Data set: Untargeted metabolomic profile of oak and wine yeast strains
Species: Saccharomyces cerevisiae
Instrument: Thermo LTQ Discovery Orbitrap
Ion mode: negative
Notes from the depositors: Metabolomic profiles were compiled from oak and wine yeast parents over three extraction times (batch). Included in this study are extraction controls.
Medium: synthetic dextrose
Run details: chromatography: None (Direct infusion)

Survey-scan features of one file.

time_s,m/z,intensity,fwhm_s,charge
7,72.845,5.0e4,4,-
7,163.879,4.3e4,4,-
7,265.148,3.3e4,6,-
7,571.061,2.6e4,3,-
7,96.961,1.4e7,2,-
7,656.473,2.7e5,2,-
7,656.348,2.2e5,3,-
7,656.620,1.1e5,2,-
7,164.053,9.6e4,9,-
7,656.708,9.6e4,6,-
7,164.065,9.4e4,8,-
7,679.609,7.5e4,3,-
7,72.942,6.1e4,5,-
7,72.938,4.4e4,6,-
8,656.005,3.8e5,6,-
8,164.033,9.6e4,9,-
8,292.895,7.5e4,6,-
8,195.628,6.5e4,5,-
8,72.905,5.4e4,18,-
8,72.925,3.6e4,3,-
8,330.851,3.6e5,8,-
8,91.040,1.8e5,10,-
8,466.774,1.4e5,7,-
8,282.252,5.7e4,9,-
8,428.818,5.0e4,5,-
8,314.877,4.5e4,6,-
8,450.799,4.0e4,5,-
8,72.839,3.0e4,7,-
8,354.829,3.0e4,5,-
9,96.960,1.6e7,4,-
9,79.958,1.6e6,9,-
9,227.202,9.7e5,10,1
9,216.909,5.3e5,11,-
9,253.217,4.5e5,9,1
9,655.451,2.1e5,1,3
9,352.833,2.0e5,9,-
9,171.139,1.4e5,9,-
9,81.953,6.0e4,6,-
9,164.050,5.8e4,4,-
9,218.905,5.2e4,9,-
9,178.963,5.0e4,16,-
9,163.886,4.9e4,3,-
9,655.032,4.0e4,4,-
9,72.834,3.2e4,5,-
9,98.956,7.8e5,7,-
9,656.158,3.6e5,5,-
9,326.583,2.2e5,7,-
9,97.960,1.0e5,11,-
9,325.184,4.1e4,3,-
9,88.041,2.8e4,10,-
10,655.889,4.4e5,3,-
10,655.669,3.2e5,3,-
10,655.731,2.7e5,3,-
10,281.249,2.1e5,9,-
10,370.804,1.4e5,8,-
10,215.033,1.3e5,5,-
10,98.965,1.2e5,10,-
10,488.755,6.7e4,9,-
10,506.726,4.6e4,8,-
10,163.900,3.5e4,2,-
10,421.226,3.4e4,7,-
10,111.009,3.3e4,7,-
10,655.579,1.5e5,4,-
10,163.991,1.3e5,5,-
10,163.980,1.1e5,6,-
11,59.014,2.4e5,3,-
11,143.035,2.1e5,18,-
11,164.009,9.7e4,2,-
11,163.910,4.9e4,4,-
11,196.932,4.8e4,10,-
11,149.046,4.4e4,13,-
11,299.259,3.6e4,10,-
11,655.189,3.3e4,5,-
11,232.883,3.1e6,11,-
11,194.928,3.0e6,9,-
11,89.025,7.5e5,15,1
11,368.807,5.8e5,9,-
11,656.229,5.2e5,4,-
11,196.923,2.6e5,9,-
11,78.959,1.8e5,11,-
11,504.729,1.5e5,8,-
11,234.878,1.5e5,11,-
11,72.907,6.2e4,6,-
11,326.619,5.8e4,4,-
11,102.056,5.5e4,12,-
11,130.088,4.2e4,11,-
12,234.883,1.2e5,10,-
12,655.489,8.1e4,4,-
12,311.169,6.7e4,11,-
12,271.228,6.3e4,10,-
12,233.883,6.0e4,10,-
12,199.170,6.0e4,13,-
12,699.565,4.0e4,5,-
12,79.951,2.3e4,5,-
12,656.315,2.0e5,3,-
12,326.601,1.9e5,5,-
12,131.035,9.0e4,15,-
12,656.288,2.8e5,4,-
12,134.916,2.1e5,15,-
12,656.366,1.7e5,3,-
12,164.013,1.2e5,5,-
12,72.926,8.4e4,2,-
12,164.066,8.2e4,3,-
12,164.096,7.7e4,4,-
12,164.085,5.8e4,2,-
12,326.559,5.4e4,5,-
13,179.056,9.4e5,16,-
13,194.937,8.5e5,6,-
13,96.970,6.9e5,13,-
13,119.035,2.8e5,15,-
13,224.948,1.6e5,15,-
13,270.839,1.4e5,9,-
13,656.520,1.3e5,2,-
13,206.937,1.2e5,15,-
13,164.056,9.9e4,4,-
13,72.917,7.4e4,3,-
13,195.631,7.1e4,29,-
13,164.072,6.9e4,7,-
13,72.920,6.7e4,4,-
13,656.551,6.7e4,5,-
13,72.911,6.6e4,4,-
13,72.918,6.6e4,4,-
13,656.773,5.7e4,3,-
13,72.928,5.4e4,4,-
13,116.072,4.9e4,10,-
13,164.093,4.1e4,3,-
13,164.113,3.2e4,3,-
13,495.042,2.9e5,14,1
13,450.902,2.1e5,10,-
13,404.044,4.2e4,5,-
13,278.036,4.1e4,9,-
14,71.014,3.8e5,20,-
14,163.955,9.6e4,7,-
14,216.919,7.0e4,15,-
14,452.899,3.7e4,4,-
14,87.284,3.1e4,6,-
14,101.025,8.0e5,15,-
14,655.820,3.2e5,4,-
14,174.089,9.5e4,16,-
14,163.893,8.5e4,7,-
14,163.930,7.5e4,5,-
14,330.870,4.3e4,4,-
14,195.636,3.6e4,8,-
14,296.969,3.1e4,8,-
15,232.893,3.8e5,9,-
15,655.944,3.1e5,6,-
15,655.975,3.0e5,3,-
15,168.991,1.4e5,9,-
15,306.077,1.1e5,8,-
15,163.906,5.8e4,3,-
15,114.028,4.0e4,13,-
15,72.832,2.7e4,3,-
15,277.023,7.4e5,7,1
15,277.033,6.5e5,9,-
15,655.912,6.1e5,5,-
15,314.979,3.0e5,14,-
15,163.958,1.2e5,5,-
15,163.975,1.1e5,4,-
15,259.022,9.0e4,9,-
15,132.031,5.4e4,9,-
15,254.865,5.0e4,10,-
15,376.945,4.4e4,7,-
16,655.750,3.0e5,3,-
16,406.763,5.8e4,6,-
16,325.125,5.7e4,6,-
16,532.997,5.3e4,4,-
16,270.848,5.2e4,10,-
16,354.152,3.6e4,5,-
16,390.790,3.2e4,5,-
16,656.269,1.9e5,4,-
16,656.352,1.8e5,4,-
16,164.034,7.9e4,5,-
16,164.021,5.5e4,6,-
17,146.046,1.9e5,15,-
17,254.958,1.4e5,12,-
17,59.050,1.1e5,4,-
17,655.235,6.2e4,4,-
17,434.929,6.1e4,12,-
17,244.893,5.7e4,5,-
17,308.795,4.6e4,7,-
17,315.982,2.7e4,7,-
17,359.119,3.4e5,10,-
17,655.597,2.6e5,4,-
17,145.062,1.8e5,16,-
17,180.060,5.6e4,16,-
17,326.556,5.5e4,5,-
17,656.737,3.2e4,5,-
17,102.028,3.0e4,2,-
17,75.009,3.0e4,9,-
18,656.057,5.3e5,2,-
18,164.000,1.1e5,7,-
18,164.024,9.8e4,2,-
18,72.894,8.9e4,3,-
18,72.887,7.5e4,6,-
18,656.544,5.3e4,2,-
18,254.968,5.2e4,8,-
18,326.540,3.8e4,6,-
18,395.248,3.7e4,7,-
18,163.944,7.0e4,11,-
18,164.044,5.0e4,5,-
